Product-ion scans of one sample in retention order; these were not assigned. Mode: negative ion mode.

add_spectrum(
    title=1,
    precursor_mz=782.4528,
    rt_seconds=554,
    ms2={96.9687: 3, 154.0627: 3, 173.1064: 3, 262.1311: 3, 598.7843: 3, 605.2935: 3, 606.2792: 9, 606.3207: 4, 659.9981: 3, 684.2586: 9, 684.2844: 8, 685.2661: 3, 728.6592: 3, 782.4413: 100}
)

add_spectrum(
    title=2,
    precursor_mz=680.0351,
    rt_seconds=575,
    ms2={59.0157: 11, 555.9962: 100, 557.0105: 3}
)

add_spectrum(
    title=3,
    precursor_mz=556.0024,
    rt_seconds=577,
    ms2={229.2404: 2, 336.8725: 1, 373.9568: 1, 393.9720: 6, 394.9655: 1, 471.9788: 1, 475.9801: 5, 476.0016: 4, 491.9704: 2, 493.9858: 2, 535.9982: 16, 537.9877: 2, 554.2347: 2, 555.9993: 100}
)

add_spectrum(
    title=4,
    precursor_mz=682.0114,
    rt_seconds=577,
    ms2={60.9923: 66, 61.9894: 17, 261.1288: 7, 493.9390: 7, 493.9765: 57, 539.9841: 10, 540.0004: 7, 556.0060: 100, 556.9871: 10, 557.0070: 7, 558.0223: 13, 638.0127: 10, 646.6843: 7, 682.0148: 7}
)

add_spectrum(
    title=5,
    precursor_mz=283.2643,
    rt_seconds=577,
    ms2={59.0169: 38, 61.9873: 38, 78.9589: 100, 79.9571: 19, 93.0437: 19, 128.0294: 19, 154.0611: 38, 200.9490: 19}
)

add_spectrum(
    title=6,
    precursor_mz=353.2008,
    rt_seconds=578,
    ms2={59.0136: 12, 74.0242: 12, 78.9564: 12, 96.9619: 35, 99.0568: 24, 119.0506: 24, 141.0111: 12, 143.0457: 35, 163.0412: 24, 173.1010: 12, 177.0293: 24, 180.0314: 12, 180.0710: 24, 353.1975: 100}
)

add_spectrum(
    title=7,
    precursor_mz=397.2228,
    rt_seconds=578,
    ms2={59.0158: 40, 78.9576: 20, 96.9563: 40, 100.0325: 20, 131.0873: 20, 134.0447: 20, 146.0426: 20, 177.0293: 20, 181.0358: 20, 232.9338: 40, 254.9109: 20, 258.8475: 40, 300.8611: 40, 397.2198: 100}
)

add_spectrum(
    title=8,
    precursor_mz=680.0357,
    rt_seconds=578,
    ms2={59.0115: 8, 555.9998: 100}
)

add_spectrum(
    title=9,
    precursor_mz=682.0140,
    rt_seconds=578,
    ms2={59.0125: 6, 60.9923: 65, 61.9895: 15, 261.1313: 9, 300.8660: 6, 462.7840: 6, 493.9768: 74, 540.0074: 9, 549.9399: 6, 556.0097: 100, 557.0141: 7, 558.0193: 16, 637.9954: 6, 638.0203: 9}
)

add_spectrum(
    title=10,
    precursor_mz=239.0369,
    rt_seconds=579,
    ms2={43.0027: 12, 59.0158: 12, 61.9884: 19, 64.9502: 19, 71.9916: 19, 74.0060: 100, 74.9896: 12, 78.9613: 31, 93.0423: 19, 120.0122: 43, 136.0514: 12, 137.0350: 12, 154.0645: 31, 223.0263: 25}
)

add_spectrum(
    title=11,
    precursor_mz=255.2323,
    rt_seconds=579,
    ms2={73.9963: 12, 74.0253: 12, 78.9626: 50, 80.9161: 100, 108.0573: 12, 120.0107: 12, 131.0840: 25, 138.9281: 25, 154.9448: 25, 156.9346: 12, 218.8845: 12, 219.8669: 12, 223.0263: 12, 255.2362: 50}
)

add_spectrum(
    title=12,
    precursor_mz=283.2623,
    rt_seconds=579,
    ms2={61.9895: 100, 78.9563: 33, 96.9660: 33}
)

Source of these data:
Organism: Homo sapiens
Mass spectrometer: ABI Sciex 6600 TripleTOF
Study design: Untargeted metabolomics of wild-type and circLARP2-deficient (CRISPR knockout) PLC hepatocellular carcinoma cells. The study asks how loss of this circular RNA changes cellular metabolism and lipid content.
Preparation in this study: Cells washed with PBS, extracted with cold methanol/acetonitrile (1:1), dried, redissolved in acetonitrile/water; HILIC (BEH Amide) with ammonium acetate/hydroxide and acetonitrile gradient; AB Sciex 6600 TripleTOF, positive and negative modes.
Material: Cultured cells
Strain: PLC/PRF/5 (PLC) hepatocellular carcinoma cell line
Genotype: circLARP2 knockout
This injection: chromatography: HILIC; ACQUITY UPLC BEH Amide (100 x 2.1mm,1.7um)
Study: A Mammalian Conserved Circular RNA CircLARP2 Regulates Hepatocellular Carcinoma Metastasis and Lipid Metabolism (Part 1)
